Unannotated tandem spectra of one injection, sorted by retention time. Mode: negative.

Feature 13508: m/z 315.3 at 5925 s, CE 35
[253.3,976] [271.1,84] [297.2,999]

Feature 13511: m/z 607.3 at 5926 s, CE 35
[265.2,999] [523.4,48] [539.3,77] [545.4,87] [549.3,63] [561.3,139] [563.4,114] [571.2,86] [588.3,109] [589.4,189] [600.1,48]

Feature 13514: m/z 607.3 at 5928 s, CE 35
[265.2,999] [298.3,67] [309.2,55] [367.1,69] [478.9,69] [532.4,78] [538.4,52] [549.8,89] [561.0,79] [562.2,115] [563.8,52] [571.2,187] [588.7,154] [589.5,116]

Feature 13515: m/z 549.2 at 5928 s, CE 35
[325.5,48] [386.4,46] [477.1,119] [481.5,45] [503.3,999] [505.1,65] [521.2,77] [531.0,178] [531.8,59] [532.4,102] [546.2,53]

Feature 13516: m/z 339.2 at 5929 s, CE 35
[170.1,85] [183.1,999] [184.1,176] [197.0,149] [198.1,82] [271.2,61] [275.3,78] [295.3,134] [311.4,48] [321.3,994] [323.2,134] [339.4,147]

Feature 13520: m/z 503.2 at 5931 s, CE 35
[161.0,257] [178.8,130] [221.1,337] [263.0,95] [280.7,142] [323.2,999] [341.1,155] [389.3,242] [443.5,185] [457.2,130] [459.8,101] [467.3,103] [484.4,112] [485.2,228]

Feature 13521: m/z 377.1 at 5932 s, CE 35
[131.0,98] [142.9,103] [153.0,89] [161.0,877] [179.0,991] [221.1,294] [250.7,186] [262.9,484] [281.1,282] [293.3,136] [302.5,88] [332.8,418] [341.1,999] [359.1,154]

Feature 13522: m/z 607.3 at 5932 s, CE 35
[265.3,999] [311.2,65] [467.5,40] [561.5,81] [563.4,51] [570.7,101] [588.7,68] [589.5,131]

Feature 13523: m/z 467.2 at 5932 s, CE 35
[448.6,61] [449.3,999] [450.3,294]

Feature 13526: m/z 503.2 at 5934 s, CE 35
[161.0,407] [178.9,601] [221.0,329] [262.9,114] [281.0,139] [323.1,999] [341.3,480] [441.4,180] [447.3,116] [461.5,114] [465.3,149] [484.2,95] [485.1,261] [485.9,164]

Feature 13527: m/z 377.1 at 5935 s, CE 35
[113.0,116] [119.0,69] [143.1,91] [160.9,669] [179.0,839] [215.0,75] [221.0,85] [250.8,252] [263.1,166] [285.2,75] [293.2,66] [341.1,999] [358.3,80] [359.2,148]

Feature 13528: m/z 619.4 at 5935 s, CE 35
[487.5,999] [488.4,154]

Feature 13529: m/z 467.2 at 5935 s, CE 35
[449.3,999] [450.4,330]

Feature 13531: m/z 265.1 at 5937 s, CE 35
[96.8,999]

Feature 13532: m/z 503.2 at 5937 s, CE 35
[161.1,823] [179.1,209] [221.1,212] [244.4,110] [323.2,999] [340.9,179] [383.4,164] [425.3,115] [431.0,165] [457.4,202] [459.0,181] [471.6,162] [475.3,203] [485.0,605]

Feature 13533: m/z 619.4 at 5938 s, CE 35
[487.5,999] [488.7,63]

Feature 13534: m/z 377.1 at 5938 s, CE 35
[143.0,221] [161.0,688] [179.0,999] [197.1,85] [214.9,72] [221.1,154] [262.3,176] [263.0,146] [280.8,254] [340.7,483] [341.3,732] [343.9,101] [358.2,232] [359.3,215]

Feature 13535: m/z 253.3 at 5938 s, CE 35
[125.1,78] [141.1,57] [161.1,40] [167.1,40] [175.1,43] [191.3,41] [209.2,143] [210.1,42] [223.3,47] [225.2,495] [235.1,457] [236.0,73] [237.2,999] [238.0,45]

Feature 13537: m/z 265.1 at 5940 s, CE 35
[96.8,999]

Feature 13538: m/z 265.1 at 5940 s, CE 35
[96.9,999] [97.9,83]

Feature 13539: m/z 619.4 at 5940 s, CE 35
[371.3,76] [389.3,61] [487.5,999] [488.5,151]

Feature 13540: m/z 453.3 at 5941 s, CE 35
[391.4,103] [407.4,999] [409.4,47] [434.4,45] [435.3,137]

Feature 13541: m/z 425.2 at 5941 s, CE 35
[199.3,150] [205.0,98] [298.3,134] [327.0,212] [341.2,131] [357.5,230] [367.2,122] [378.5,248] [381.7,241] [389.5,377] [391.4,104] [406.1,101] [407.3,999] [408.3,188]

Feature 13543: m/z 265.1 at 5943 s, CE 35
[96.9,999]

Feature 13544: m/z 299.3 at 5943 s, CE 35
[171.1,81] [185.0,61] [199.2,66] [225.2,95] [227.2,100] [253.3,513] [254.4,263] [255.3,174] [263.2,161] [280.5,124] [281.3,999] [283.2,87] [283.9,50]

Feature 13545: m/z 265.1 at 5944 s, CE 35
[96.8,999] [97.9,63]

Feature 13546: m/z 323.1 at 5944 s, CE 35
[100.9,151] [113.0,376] [119.1,127] [143.0,200] [161.0,986] [179.0,199] [203.1,140] [221.0,132] [233.1,492] [235.1,112] [265.2,999] [279.4,105] [295.4,264] [305.0,695]

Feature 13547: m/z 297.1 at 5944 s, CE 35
[183.0,716] [184.1,80] [225.3,122] [253.4,999] [279.2,440] [297.3,82]

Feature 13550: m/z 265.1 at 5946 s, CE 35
[96.9,999] [97.9,71]

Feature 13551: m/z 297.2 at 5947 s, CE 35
[183.0,677] [184.0,85] [197.0,57] [225.2,73] [253.3,999] [279.3,433] [297.3,86]

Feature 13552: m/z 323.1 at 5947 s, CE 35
[113.0,136] [119.2,57] [137.1,68] [143.0,199] [161.0,999] [179.0,81] [221.1,90] [233.1,697] [235.1,72] [259.2,60] [265.3,699] [274.9,96] [295.2,221] [305.1,777]

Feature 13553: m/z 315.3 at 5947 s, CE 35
[253.3,999] [271.2,58] [297.2,882]

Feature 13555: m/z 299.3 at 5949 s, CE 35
[171.0,59] [185.1,106] [199.3,51] [225.3,82] [227.2,134] [253.3,628] [254.5,204] [255.4,286] [257.1,75] [263.3,97] [267.3,42] [271.1,44] [281.3,999] [283.2,62]

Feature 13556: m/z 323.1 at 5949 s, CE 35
[101.0,415] [113.0,400] [119.1,137] [142.9,475] [160.9,999] [178.9,204] [221.1,251] [233.1,828] [265.3,703] [275.1,139] [279.3,153] [293.1,124] [295.2,237] [305.1,782]

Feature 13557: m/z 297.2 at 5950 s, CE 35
[183.0,633] [184.0,115] [225.3,80] [233.1,40] [253.3,999] [279.3,454] [297.2,86]

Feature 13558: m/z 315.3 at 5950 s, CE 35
[253.2,999] [271.2,47] [297.3,743]

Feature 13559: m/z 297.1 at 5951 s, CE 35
[183.0,685] [184.0,115] [225.2,68] [253.3,999] [279.2,334]

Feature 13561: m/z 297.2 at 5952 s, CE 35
[183.0,720] [184.0,118] [197.0,61] [225.3,65] [233.3,46] [253.2,999] [279.3,438] [297.2,93]

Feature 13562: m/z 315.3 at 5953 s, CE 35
[253.3,999] [297.3,830] [300.2,75]

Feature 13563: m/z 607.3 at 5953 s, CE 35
[265.2,999] [417.5,59] [481.3,45] [563.1,142] [589.1,269] [589.9,52]

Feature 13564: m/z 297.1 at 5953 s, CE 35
[182.9,785] [184.0,98] [196.9,47] [225.2,90] [253.3,999] [279.3,452] [297.4,64]

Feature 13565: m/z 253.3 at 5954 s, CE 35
[83.1,101] [155.2,94] [169.1,45] [173.2,99] [181.3,55] [195.1,109] [197.3,111] [209.1,225] [225.3,999] [231.1,51] [233.2,49] [235.1,443] [237.2,990] [239.0,44]

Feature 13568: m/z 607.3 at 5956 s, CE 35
[265.2,999] [533.4,72] [546.4,52] [561.7,41] [563.0,48] [563.7,47] [589.4,196]

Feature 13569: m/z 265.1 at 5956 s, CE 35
[96.9,112] [97.8,61] [98.8,999] [220.9,43] [223.2,127] [239.2,48] [249.3,756]

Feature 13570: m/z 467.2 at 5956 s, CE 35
[448.5,74] [449.3,999] [450.3,300] [451.5,57]

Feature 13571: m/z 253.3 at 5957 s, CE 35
[111.1,47] [113.1,47] [159.0,74] [197.3,50] [209.2,63] [212.6,42] [223.4,40] [225.3,470] [235.2,402] [237.3,999]

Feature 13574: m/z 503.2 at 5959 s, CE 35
[161.0,631] [179.1,794] [221.1,491] [246.2,530] [281.0,291] [323.2,999] [341.2,668] [413.3,372] [442.6,271] [447.3,435] [457.3,317] [484.9,410] [485.6,726] [486.5,266]

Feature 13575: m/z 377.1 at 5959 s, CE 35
[112.9,102] [161.0,896] [179.1,999] [250.7,188] [262.9,271] [280.8,94] [293.1,64] [305.3,69] [323.1,162] [333.4,305] [341.0,942] [349.4,90] [358.7,317] [359.5,63]

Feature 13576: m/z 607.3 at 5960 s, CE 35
[265.2,999] [339.9,46] [475.7,46] [561.5,80] [562.9,120] [580.1,64] [587.4,79] [589.3,274] [591.2,67]

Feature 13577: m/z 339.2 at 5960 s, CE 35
[170.0,86] [171.0,50] [183.0,999] [184.0,183] [197.1,121] [225.2,74] [253.1,52] [265.2,139] [275.4,68] [295.4,211] [321.3,961] [323.4,92] [339.3,110]

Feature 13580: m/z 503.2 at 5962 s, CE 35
[161.1,152] [179.0,251] [221.1,232] [280.9,145] [323.2,999] [341.3,404] [441.5,127] [457.3,131] [458.6,118] [459.3,698] [460.5,109] [471.5,169] [475.5,117] [485.3,460]

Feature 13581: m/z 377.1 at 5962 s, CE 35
[161.1,664] [179.0,999] [221.1,108] [250.2,115] [262.8,223] [280.9,140] [297.3,105] [304.8,114] [333.2,242] [340.4,149] [341.2,922] [343.6,121] [359.4,250] [361.4,125]

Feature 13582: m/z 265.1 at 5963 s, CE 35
[96.9,242] [97.8,64] [98.9,999] [223.2,123] [239.3,71] [249.3,566]

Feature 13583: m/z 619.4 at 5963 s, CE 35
[487.5,999] [488.4,67]

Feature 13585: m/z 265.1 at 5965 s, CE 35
[96.8,999]

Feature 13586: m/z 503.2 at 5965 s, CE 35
[161.0,276] [179.0,445] [220.9,135] [280.9,188] [283.4,93] [323.1,986] [340.6,98] [341.3,90] [413.7,238] [430.4,101] [441.1,133] [457.5,551] [459.4,498] [485.4,999]

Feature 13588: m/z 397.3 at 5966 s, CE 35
[309.3,133] [325.4,82] [335.4,999] [353.3,553] [379.3,62]

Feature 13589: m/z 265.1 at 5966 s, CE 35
[96.9,112] [98.9,999] [223.0,76] [249.3,435]

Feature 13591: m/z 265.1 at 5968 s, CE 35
[96.8,999]

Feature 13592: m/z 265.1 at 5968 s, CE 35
[96.9,999] [97.8,87]

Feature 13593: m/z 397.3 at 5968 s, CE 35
[309.5,121] [325.4,61] [335.4,999] [352.8,51] [353.4,550]

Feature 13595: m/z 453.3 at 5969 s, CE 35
[155.2,45] [271.3,134] [391.5,348] [407.3,999] [409.4,77] [435.1,98]

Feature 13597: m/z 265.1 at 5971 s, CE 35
[96.8,999]

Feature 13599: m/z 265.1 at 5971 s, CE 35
[96.9,999] [97.8,105]

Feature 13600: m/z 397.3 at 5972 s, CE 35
[309.4,124] [325.4,79] [335.3,999] [353.3,462]

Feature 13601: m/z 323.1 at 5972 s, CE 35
[100.9,183] [113.0,219] [119.0,107] [143.0,220] [161.0,892] [178.9,189] [203.1,103] [221.0,181] [233.1,735] [265.3,999] [279.4,386] [293.1,114] [295.3,158] [305.1,561]

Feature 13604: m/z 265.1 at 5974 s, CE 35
[96.9,999] [98.0,73]

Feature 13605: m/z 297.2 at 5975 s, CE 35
[183.0,605] [184.0,95] [225.2,80] [253.3,999] [279.3,406] [297.2,51]

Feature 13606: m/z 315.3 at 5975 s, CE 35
[253.3,999] [297.3,807]

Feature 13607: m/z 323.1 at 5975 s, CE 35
[101.0,234] [112.9,325] [142.9,264] [161.0,845] [203.1,92] [221.1,155] [223.0,86] [233.1,927] [235.1,153] [263.4,103] [265.3,999] [279.2,258] [295.3,208] [305.2,723]

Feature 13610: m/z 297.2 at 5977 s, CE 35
[182.9,659] [184.0,96] [225.3,113] [253.3,999] [279.2,483] [297.3,81]

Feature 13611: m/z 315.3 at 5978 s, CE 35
[225.3,50] [253.4,999] [297.2,945]

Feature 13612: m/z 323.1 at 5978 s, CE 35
[101.0,115] [112.9,223] [143.0,185] [160.9,766] [167.2,70] [179.0,82] [203.0,147] [221.2,124] [232.9,336] [263.2,80] [265.3,999] [279.1,137] [295.4,74] [305.2,389]

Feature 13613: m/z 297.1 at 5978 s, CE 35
[183.0,576] [184.1,77] [225.3,102] [237.3,45] [253.3,999] [279.3,460] [297.1,55]

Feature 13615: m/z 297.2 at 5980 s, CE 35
[183.0,535] [184.1,64] [225.2,105] [233.3,50] [253.3,999] [279.3,345] [297.2,61]

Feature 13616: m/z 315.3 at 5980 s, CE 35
[253.3,999] [297.4,731] [299.2,41]

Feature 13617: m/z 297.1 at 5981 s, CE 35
[183.0,545] [184.0,57] [197.1,49] [225.2,59] [253.3,999] [279.3,419] [297.4,60]

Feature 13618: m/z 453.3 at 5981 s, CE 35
[155.1,47] [253.2,91] [271.3,505] [391.4,709] [407.3,999] [409.3,91] [435.1,154]

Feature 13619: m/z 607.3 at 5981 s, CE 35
[265.2,999] [293.5,101] [549.4,92] [572.0,45] [589.2,269] [590.2,51]

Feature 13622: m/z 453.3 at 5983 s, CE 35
[155.1,61] [253.2,72] [271.3,613] [391.5,490] [407.3,999] [409.3,96] [435.0,155]

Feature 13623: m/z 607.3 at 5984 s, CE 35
[265.2,999] [561.3,62] [563.6,43] [571.3,42] [589.3,290]

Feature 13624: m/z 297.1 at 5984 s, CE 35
[183.0,589] [184.0,116] [212.1,46] [225.2,118] [253.3,999] [279.3,439] [297.3,53]

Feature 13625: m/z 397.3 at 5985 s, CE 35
[310.4,102] [326.4,106] [335.4,189] [336.4,999] [353.5,170] [354.3,378]

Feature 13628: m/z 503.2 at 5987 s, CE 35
[161.0,345] [178.9,330] [221.1,113] [263.0,154] [280.9,143] [321.4,294] [323.2,999] [341.2,298] [364.3,107] [449.3,212] [457.2,108] [471.4,111] [484.6,303] [485.4,438]

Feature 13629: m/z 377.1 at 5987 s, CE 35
[131.0,54] [160.9,677] [178.4,62] [179.0,999] [221.1,98] [251.0,80] [262.9,316] [265.2,78] [279.2,73] [281.0,112] [333.1,146] [341.2,824] [358.8,149] [359.5,92]

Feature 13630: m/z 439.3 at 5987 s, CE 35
[395.4,999] [421.3,49]

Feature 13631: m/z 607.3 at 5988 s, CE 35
[265.2,999] [277.4,45] [283.1,41] [421.4,48] [491.3,52] [515.6,59] [535.7,57] [561.3,145] [562.6,66] [563.3,47] [589.2,84]

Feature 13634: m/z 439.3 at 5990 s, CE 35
[395.4,999]

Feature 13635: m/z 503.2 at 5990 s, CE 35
[161.0,229] [178.8,201] [221.1,236] [247.2,130] [321.5,224] [323.2,999] [341.1,426] [391.0,115] [457.1,182] [459.5,108] [467.4,137] [484.6,240] [485.2,717] [486.4,211]

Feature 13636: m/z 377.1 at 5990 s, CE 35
[131.0,59] [161.0,503] [178.9,999] [215.1,42] [221.1,81] [262.7,304] [280.8,132] [306.4,46] [307.3,95] [333.2,350] [341.2,723] [344.2,120] [358.3,63] [359.0,253]

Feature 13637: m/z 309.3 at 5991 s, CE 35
[97.0,188] [183.0,211] [209.1,226] [210.2,333] [222.8,230] [237.3,287] [247.2,205] [265.3,979] [273.3,354] [281.2,575] [290.8,999] [291.4,736] [292.9,152] [309.1,167]

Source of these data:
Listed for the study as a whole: food metagenome, blank sample
MS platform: LTQ-FT (Thermo Fisher Scientific)
Run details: organism: food metagenome; food: Honey
Title: Untargeted metabolome analysis of foods using LC-MS (1)
